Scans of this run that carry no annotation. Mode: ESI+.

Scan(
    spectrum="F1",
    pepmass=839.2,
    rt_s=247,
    msms=[(322.2, 12), (425.2, 10), (434.2, 17), (506.3, 67), (587.2, 100), (587.8, 24), (637.3, 11), (668.5, 25), (749.4, 82), (830.8, 32)]
)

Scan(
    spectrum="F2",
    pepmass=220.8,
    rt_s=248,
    msms=[(136.1, 4), (139.0, 4), (164.0, 5), (174.0, 8), (175.0, 52), (179.0, 14), (202.0, 10), (202.9, 100), (204.0, 13), (220.4, 8)]
)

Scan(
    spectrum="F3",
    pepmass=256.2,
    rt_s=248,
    msms=[(102.0, 11), (127.0, 11), (130.1, 17), (204.0, 12), (210.0, 15), (214.9, 100), (220.9, 14), (237.3, 18), (238.0, 23), (239.1, 41)]
)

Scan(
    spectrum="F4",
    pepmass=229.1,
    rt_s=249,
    msms=[(116.0, 62), (129.1, 35), (147.0, 19), (182.8, 10), (187.8, 14), (193.1, 23), (201.0, 10), (211.0, 100), (212.1, 12), (229.3, 23)]
)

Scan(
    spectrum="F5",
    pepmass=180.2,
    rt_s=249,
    msms=[(89.9, 14), (134.1, 26), (138.0, 16), (139.0, 34), (150.0, 9), (152.0, 16), (159.2, 19), (162.1, 100), (163.1, 50), (180.0, 46)]
)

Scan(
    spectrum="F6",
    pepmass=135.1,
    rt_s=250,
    msms=[(62.8, 21), (73.0, 16), (88.9, 40), (91.0, 6), (103.1, 5), (106.9, 100), (116.9, 52), (118.0, 9), (125.0, 4), (135.1, 6)]
)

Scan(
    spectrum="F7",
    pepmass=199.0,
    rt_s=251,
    msms=[(68.9, 40), (81.0, 35), (83.0, 67), (95.0, 39), (96.9, 74), (107.0, 38), (120.9, 41), (157.9, 93), (181.1, 36), (199.2, 100)]
)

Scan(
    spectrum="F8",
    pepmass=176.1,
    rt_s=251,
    msms=[(93.0, 5), (129.9, 32), (131.1, 9), (133.9, 8), (134.9, 16), (146.1, 22), (148.3, 10), (158.0, 100), (159.1, 12), (167.0, 24)]
)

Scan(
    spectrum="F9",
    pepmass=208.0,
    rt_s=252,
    msms=[(149.1, 12), (152.1, 9), (163.0, 17), (167.0, 100), (172.1, 9), (181.0, 12), (184.9, 13), (187.2, 15), (190.0, 50), (208.0, 24)]
)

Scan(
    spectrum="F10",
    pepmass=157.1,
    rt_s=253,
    msms=[(94.8, 7), (110.9, 10), (113.0, 14), (114.1, 9), (115.8, 100), (121.1, 10), (136.0, 17), (139.0, 100), (139.9, 14), (157.0, 69)]
)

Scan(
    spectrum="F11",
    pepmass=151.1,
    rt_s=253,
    msms=[(88.9, 100), (106.9, 9), (108.9, 4), (109.9, 62), (123.0, 6), (129.4, 9), (130.2, 81), (133.0, 68), (138.9, 15), (151.1, 8)]
)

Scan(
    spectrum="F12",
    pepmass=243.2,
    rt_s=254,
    msms=[(127.0, 14), (193.2, 1), (197.0, 5), (198.2, 100), (201.9, 3), (215.0, 5), (225.0, 12), (226.3, 1), (230.6, 2), (234.6, 2)]
)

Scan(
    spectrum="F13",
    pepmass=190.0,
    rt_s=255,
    msms=[(56.9, 11), (130.1, 10), (144.1, 12), (145.0, 24), (147.2, 9), (148.9, 100), (156.2, 9), (172.1, 27), (173.1, 38), (190.0, 11)]
)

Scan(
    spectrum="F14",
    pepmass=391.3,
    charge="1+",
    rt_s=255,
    msms=[(149.0, 91), (149.9, 100), (151.1, 59), (168.1, 21), (262.6, 23), (281.1, 21), (321.9, 48), (346.8, 35), (361.1, 55), (375.1, 44)]
)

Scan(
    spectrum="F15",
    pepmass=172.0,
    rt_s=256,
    msms=[(71.9, 12), (88.9, 92), (89.9, 9), (116.0, 6), (125.8, 100), (143.9, 6), (145.0, 4), (154.0, 11), (154.9, 15), (172.1, 10)]
)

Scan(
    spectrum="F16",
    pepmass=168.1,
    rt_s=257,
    msms=[(111.1, 8), (112.1, 13), (122.0, 5), (125.0, 4), (125.8, 33), (126.8, 59), (141.1, 10), (149.9, 100), (151.0, 66), (167.9, 24)]
)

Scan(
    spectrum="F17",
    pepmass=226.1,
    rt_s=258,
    msms=[(101.1, 1), (109.2, 2), (128.3, 1), (170.2, 5), (184.0, 1), (185.0, 15), (207.9, 12), (209.1, 100), (218.2, 2), (226.1, 23)]
)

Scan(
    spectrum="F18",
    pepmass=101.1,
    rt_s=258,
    msms=[(54.9, 4), (55.8, 4), (57.8, 4), (58.9, 23), (59.9, 100), (73.0, 10), (74.0, 15), (82.9, 49), (84.0, 11), (101.1, 5)]
)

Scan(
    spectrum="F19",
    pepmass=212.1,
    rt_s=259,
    msms=[(150.0, 7), (166.0, 5), (170.0, 19), (170.8, 51), (175.8, 11), (191.1, 5), (191.6, 6), (193.9, 34), (195.1, 100), (212.0, 37)]
)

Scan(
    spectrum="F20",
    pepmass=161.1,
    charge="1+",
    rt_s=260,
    msms=[(72.8, 14), (89.1, 5), (91.0, 29), (107.0, 11), (117.0, 21), (119.1, 4), (120.9, 100), (121.9, 32), (139.1, 8), (144.9, 22)]
)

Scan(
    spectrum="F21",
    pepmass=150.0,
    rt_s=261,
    msms=[(105.8, 8), (129.4, 100), (131.9, 16), (133.0, 7), (138.3, 31), (150.0, 3)]
)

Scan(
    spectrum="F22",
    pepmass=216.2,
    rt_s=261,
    msms=[(101.1, 19), (157.1, 27), (166.2, 27), (170.0, 34), (170.9, 41), (172.3, 25), (174.9, 100), (181.1, 32), (198.0, 53), (199.0, 40)]
)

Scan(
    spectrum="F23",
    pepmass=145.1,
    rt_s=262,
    msms=[(72.8, 16), (85.0, 17), (99.0, 15), (99.9, 100), (102.8, 8), (103.9, 26), (113.1, 8), (118.0, 7), (126.9, 100), (128.0, 8)]
)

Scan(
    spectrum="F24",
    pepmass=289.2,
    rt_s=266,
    msms=[(131.2, 18), (216.8, 39), (221.1, 16), (227.2, 22), (243.0, 39), (247.7, 68), (253.0, 18), (260.9, 17), (269.1, 30), (270.9, 100)]
)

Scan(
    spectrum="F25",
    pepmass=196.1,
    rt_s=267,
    msms=[(89.0, 16), (95.1, 17), (150.0, 26), (154.9, 100), (161.1, 67), (167.9, 18), (178.1, 64), (179.1, 40), (181.1, 14), (196.1, 16)]
)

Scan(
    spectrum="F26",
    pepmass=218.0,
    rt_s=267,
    msms=[(154.9, 25), (171.5, 20), (172.1, 15), (173.0, 16), (176.9, 100), (185.1, 21), (198.9, 15), (199.9, 76), (200.9, 64), (218.0, 14)]
)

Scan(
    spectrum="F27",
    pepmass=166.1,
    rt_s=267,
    msms=[(116.1, 2), (119.9, 100), (124.0, 4), (124.9, 12), (126.1, 3), (142.8, 2), (148.0, 9), (149.1, 10), (154.0, 3), (166.1, 13)]
)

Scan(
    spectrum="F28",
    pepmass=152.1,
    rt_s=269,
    msms=[(107.9, 24), (109.9, 14), (111.0, 26), (124.0, 16), (125.0, 18), (130.9, 16), (131.4, 15), (133.8, 41), (134.9, 100), (152.0, 41)]
)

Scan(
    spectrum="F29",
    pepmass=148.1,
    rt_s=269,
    msms=[(105.0, 27), (120.9, 15), (127.0, 22), (129.9, 100), (130.8, 25), (134.0, 16), (135.6, 25), (136.2, 81), (139.0, 13), (148.0, 79)]
)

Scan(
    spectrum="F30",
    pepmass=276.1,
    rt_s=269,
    msms=[(136.0, 13), (187.3, 14), (215.9, 10), (230.0, 34), (232.1, 12), (235.0, 100), (240.2, 15), (248.8, 10), (252.9, 18), (257.9, 13)]
)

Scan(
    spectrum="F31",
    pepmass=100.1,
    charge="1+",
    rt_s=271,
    msms=[(55.9, 4), (57.0, 16), (57.9, 21), (58.9, 100), (68.8, 3), (71.9, 46), (73.1, 6), (82.0, 7), (83.0, 73), (100.0, 33)]
)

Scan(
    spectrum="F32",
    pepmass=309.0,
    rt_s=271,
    msms=[(138.2, 14), (175.3, 12), (189.1, 12), (201.2, 16), (262.8, 62), (267.8, 100), (290.1, 18), (291.1, 44), (291.9, 57), (299.1, 18)]
)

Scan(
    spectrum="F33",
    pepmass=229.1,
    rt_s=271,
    msms=[(100.9, 6), (111.0, 4), (116.0, 77), (122.9, 4), (129.0, 31), (147.0, 28), (172.7, 4), (187.9, 6), (193.0, 19), (211.0, 100)]
)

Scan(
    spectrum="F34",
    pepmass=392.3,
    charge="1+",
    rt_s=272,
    msms=[(149.0, 100), (149.9, 75), (167.0, 23), (167.9, 17), (260.2, 4), (260.9, 9), (261.7, 10), (279.0, 18), (280.0, 41), (373.9, 4)]
)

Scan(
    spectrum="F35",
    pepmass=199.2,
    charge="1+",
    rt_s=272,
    msms=[(83.1, 7), (84.1, 8), (94.0, 5), (96.9, 7), (110.9, 9), (157.9, 100), (163.1, 7), (180.9, 26), (189.8, 5), (199.1, 81)]
)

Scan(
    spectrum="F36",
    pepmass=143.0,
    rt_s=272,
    msms=[(71.0, 17), (97.0, 44), (99.0, 34), (100.0, 17), (101.9, 65), (110.9, 22), (122.3, 35), (125.0, 100), (126.0, 27), (142.9, 14)]
)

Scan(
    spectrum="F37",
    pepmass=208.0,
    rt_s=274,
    msms=[(137.1, 18), (148.2, 24), (149.0, 33), (163.2, 27), (166.8, 100), (184.8, 19), (189.1, 24), (190.0, 55), (190.9, 33), (195.6, 18)]
)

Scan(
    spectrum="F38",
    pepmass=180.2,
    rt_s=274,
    msms=[(87.9, 17), (93.0, 12), (120.0, 100), (127.1, 17), (139.0, 15), (150.6, 16), (162.0, 64), (163.0, 72), (167.9, 23), (180.1, 36)]
)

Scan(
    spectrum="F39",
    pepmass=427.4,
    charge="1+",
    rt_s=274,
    msms=[(129.0, 22), (147.1, 7), (149.0, 9), (195.0, 4), (268.3, 4), (269.0, 100), (287.1, 44), (301.2, 5), (395.6, 10), (408.8, 4)]
)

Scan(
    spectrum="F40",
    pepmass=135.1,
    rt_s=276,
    msms=[(58.9, 12), (62.9, 15), (73.0, 16), (74.8, 4), (89.0, 21), (106.9, 47), (114.3, 10), (117.0, 100), (118.0, 5), (135.1, 9)]
)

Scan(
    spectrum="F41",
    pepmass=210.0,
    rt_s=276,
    msms=[(125.0, 15), (154.2, 42), (168.2, 15), (168.9, 100), (173.7, 19), (183.2, 28), (192.1, 51), (193.0, 43), (194.1, 45), (210.2, 38)]
)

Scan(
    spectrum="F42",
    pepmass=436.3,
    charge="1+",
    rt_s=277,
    msms=[(278.7, 8), (370.4, 5), (374.2, 4), (390.8, 35), (392.0, 100), (395.7, 9), (401.0, 3), (402.0, 5), (418.9, 11), (420.2, 3)]
)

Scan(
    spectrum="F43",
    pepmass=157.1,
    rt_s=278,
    msms=[(85.0, 5), (93.1, 6), (96.9, 13), (110.9, 10), (113.7, 5), (115.8, 100), (139.0, 83), (139.9, 22), (147.5, 6), (157.2, 53)]
)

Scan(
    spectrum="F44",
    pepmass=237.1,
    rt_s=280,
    msms=[(125.0, 13), (166.0, 100), (191.0, 13), (195.1, 2), (209.0, 1), (218.9, 10), (237.0, 1)]
)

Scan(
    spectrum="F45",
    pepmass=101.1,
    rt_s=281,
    msms=[(54.8, 2), (56.0, 4), (58.9, 45), (59.9, 100), (72.0, 2), (72.9, 10), (73.9, 4), (79.9, 3), (82.9, 39), (83.9, 19)]
)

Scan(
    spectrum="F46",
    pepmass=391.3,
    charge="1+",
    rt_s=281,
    msms=[(148.9, 100), (149.9, 65), (151.1, 18), (167.9, 31), (217.2, 9), (233.1, 10), (261.6, 23), (280.1, 23), (280.7, 12), (287.0, 12)]
)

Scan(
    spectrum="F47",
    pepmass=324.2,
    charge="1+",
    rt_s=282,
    msms=[(213.0, 3), (261.1, 2), (268.2, 19), (269.1, 100), (278.9, 2), (281.3, 2), (283.9, 2), (289.0, 2), (292.0, 3), (307.3, 3)]
)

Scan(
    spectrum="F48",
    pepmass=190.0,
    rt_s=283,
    msms=[(144.0, 29), (144.9, 19), (146.0, 12), (148.1, 22), (148.9, 100), (153.8, 16), (167.0, 21), (172.0, 96), (173.0, 99), (190.1, 27)]
)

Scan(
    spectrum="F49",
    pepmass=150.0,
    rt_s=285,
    msms=[(103.9, 3), (106.0, 8), (123.0, 3), (129.4, 100), (131.9, 21), (132.9, 6), (137.5, 2), (138.2, 43), (139.9, 2), (149.9, 9)]
)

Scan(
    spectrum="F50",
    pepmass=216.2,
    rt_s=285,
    msms=[(131.9, 7), (166.3, 10), (169.9, 47), (170.9, 53), (174.0, 9), (174.8, 100), (192.6, 28), (198.1, 64), (199.0, 55), (207.1, 11)]
)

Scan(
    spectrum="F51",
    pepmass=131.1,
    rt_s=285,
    msms=[(84.9, 70), (86.0, 14), (86.9, 29), (89.9, 100), (101.0, 9), (109.8, 33), (110.5, 6), (113.1, 55), (113.9, 81), (131.1, 21)]
)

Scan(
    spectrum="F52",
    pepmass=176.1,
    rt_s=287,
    msms=[(89.0, 7), (118.0, 12), (129.9, 18), (134.9, 6), (145.9, 45), (154.7, 16), (157.9, 100), (159.0, 12), (163.9, 13), (166.9, 31)]
)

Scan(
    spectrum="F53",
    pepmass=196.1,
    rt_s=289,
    msms=[(126.0, 8), (149.8, 16), (153.9, 14), (154.9, 100), (161.0, 49), (175.4, 8), (178.2, 28), (179.0, 45), (181.2, 10), (196.2, 30)]
)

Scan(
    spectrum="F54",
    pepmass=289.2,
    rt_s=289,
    msms=[(110.0, 22), (144.9, 34), (155.8, 14), (226.9, 28), (242.9, 36), (245.0, 76), (247.9, 100), (253.2, 20), (255.1, 15), (271.1, 74)]
)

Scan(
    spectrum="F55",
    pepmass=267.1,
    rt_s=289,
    msms=[(165.3, 2), (166.0, 100), (185.1, 5), (203.0, 3), (211.1, 6), (221.0, 35), (225.3, 3), (225.9, 5), (231.0, 11), (249.0, 71)]
)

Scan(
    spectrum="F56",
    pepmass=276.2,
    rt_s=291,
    msms=[(162.0, 17), (206.2, 22), (211.0, 32), (232.7, 22), (234.8, 100), (235.3, 21), (239.3, 26), (240.8, 19), (258.0, 18), (259.0, 43)]
)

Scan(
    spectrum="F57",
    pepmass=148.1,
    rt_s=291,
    msms=[(86.1, 21), (102.0, 13), (104.9, 38), (121.2, 33), (127.0, 43), (130.0, 100), (130.8, 15), (133.0, 18), (136.2, 18), (148.2, 23)]
)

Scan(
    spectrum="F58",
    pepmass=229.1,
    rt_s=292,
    msms=[(83.1, 9), (108.9, 5), (115.9, 79), (128.9, 30), (141.1, 7), (146.9, 44), (188.0, 8), (192.9, 16), (211.0, 100), (229.2, 8)]
)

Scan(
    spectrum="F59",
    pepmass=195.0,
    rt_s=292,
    msms=[(88.9, 32), (133.1, 29), (134.9, 16), (138.1, 16), (148.9, 4), (150.9, 7), (153.9, 100), (166.0, 7), (177.1, 23), (195.1, 5)]
)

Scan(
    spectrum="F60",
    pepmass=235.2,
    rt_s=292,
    msms=[(101.1, 5), (162.9, 3), (179.0, 100), (188.9, 13), (192.9, 12), (193.9, 54), (206.9, 13), (211.4, 7), (217.0, 11), (235.1, 13)]
)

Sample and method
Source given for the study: sea water
Mass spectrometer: TSQ Vantage (Thermo Scientific)
Setting: coastal bay, surface water
Material: surface seawater
Method: reverse phase LC, TSQ Vantage SRM, ESI
Data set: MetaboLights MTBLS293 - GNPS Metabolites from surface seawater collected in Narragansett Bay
